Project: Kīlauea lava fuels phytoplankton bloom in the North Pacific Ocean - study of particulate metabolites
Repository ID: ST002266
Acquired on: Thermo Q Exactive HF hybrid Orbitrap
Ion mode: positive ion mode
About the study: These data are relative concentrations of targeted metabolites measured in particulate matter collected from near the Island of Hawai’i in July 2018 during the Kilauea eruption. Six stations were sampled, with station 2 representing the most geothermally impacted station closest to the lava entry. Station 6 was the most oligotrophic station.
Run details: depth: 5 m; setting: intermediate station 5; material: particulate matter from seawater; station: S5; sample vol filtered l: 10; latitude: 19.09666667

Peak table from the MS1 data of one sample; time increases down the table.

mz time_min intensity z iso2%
214.2531 9.74 7.7e4 - -
122.5563 9.75 5.0e4 - -
144.9940 9.75 4.1e4 - -
139.0287 9.75 3.3e4 - -
102.3006 9.75 3.3e4 - -
149.0597 9.76 7.4e4 - -
190.9794 9.76 3.5e4 - -
144.9685 9.77 3.4e4 - -
184.0374 9.78 7.3e4 - -
111.0206 9.80 5.0e5 - -
188.5634 9.80 1.8e5 - -
332.2795 9.80 3.5e4 - -
111.5217 9.81 5.1e4 - -
183.9885 9.81 3.6e4 - -
103.9559 9.82 2.1e5 - -
144.9689 9.82 3.6e4 - -
274.0897 9.83 3.5e4 - -
209.5730 9.83 3.2e4 - -
101.7688 9.83 3.8e4 - -
188.5634 9.84 2.0e5 - -
102.0917 9.84 1.0e5 - -
196.5497 9.84 3.9e4 - -
222.6237 9.85 6.0e4 - -
125.0455 9.85 5.5e4 - -
102.3007 9.85 3.4e4 - -
156.9907 9.85 2.0e5 - -
102.0258 9.86 5.4e4 - -
131.0351 9.86 3.8e4 - -
183.9876 9.86 3.4e4 - -
95.0496 9.87 1.6e5 - -
310.8625 9.88 3.8e4 - -
90.5074 9.88 3.6e4 - -
179.1431 9.88 3.3e4 - -
280.1908 9.88 2.2e5 1 -
234.1619 9.88 4.0e4 - -
156.9907 9.89 1.7e5 - -
262.0496 9.89 3.4e4 - -
111.5220 9.89 5.0e4 - -
209.1537 9.89 4.2e4 - -
267.1720 9.89 3.5e4 - -
102.0410 9.90 8.1e4 - -
183.9885 9.90 3.4e4 - -
200.2009 9.91 8.1e4 - -
198.0172 9.91 4.0e4 - -
200.9913 9.91 3.8e4 - -
111.5223 9.92 4.9e4 - -
102.0917 9.92 8.4e4 - -
124.0451 9.93 4.0e4 - -
220.0787 9.93 3.4e4 - -
199.9880 9.94 5.9e5 - -
190.0582 9.94 3.3e4 - -
139.0293 9.94 3.4e4 - -
103.5336 9.95 3.8e4 - -
188.5635 9.96 1.8e5 - -
129.5551 9.96 8.5e4 - -
111.5220 9.96 5.2e4 - -
181.0716 9.96 3.4e4 - -
156.9906 9.96 1.6e5 - -
102.0917 9.96 8.3e4 - -
143.5622 9.96 3.9e4 - -
199.9880 9.97 6.0e5 - -
222.6224 9.98 5.8e4 - -
156.9907 9.98 1.8e5 - -
199.9880 9.99 5.7e5 - -
131.0350 9.99 4.1e4 - -
111.0206 10.00 5.2e5 - -
99.0141 10.00 3.4e4 - -
237.1486 10.00 8.0e4 - -
102.0273 10.00 6.6e4 - -
123.0459 10.01 2.9e5 - -
274.0355 10.01 3.2e4 - -
172.9564 10.02 5.3e5 - -
102.0419 10.02 7.2e4 - -
122.5574 10.02 3.9e4 - -
214.9862 10.02 6.2e4 - -
210.0354 10.02 3.2e4 - -
183.9883 10.03 3.5e4 - -
315.1956 10.03 8.8e4 1 -
295.2268 10.03 4.4e4 - -
302.3054 10.04 2.6e5 1 -
111.5215 10.04 4.4e4 - -
141.9835 10.06 4.8e4 - -
107.0495 10.06 3.6e4 - -
119.0899 10.07 1.8e5 - -
156.9906 10.07 1.6e5 - -
278.1115 10.07 3.4e4 - -
200.9911 10.07 3.2e4 - -
111.0206 10.07 4.9e5 - -
340.8154 10.07 4.1e4 - -
218.1571 10.08 3.5e4 - -
279.1591 10.08 1.2e5 1 -
190.0499 10.08 5.4e4 - -
150.0267 10.10 3.3e4 - -
156.9906 10.11 1.7e5 - -
200.9910 10.11 3.4e4 - -
269.2111 10.12 1.2e5 - -
155.1066 10.12 5.5e4 - -
223.2056 10.12 4.6e4 - -
251.2006 10.12 4.5e4 - -
224.9885 10.13 4.2e4 - -
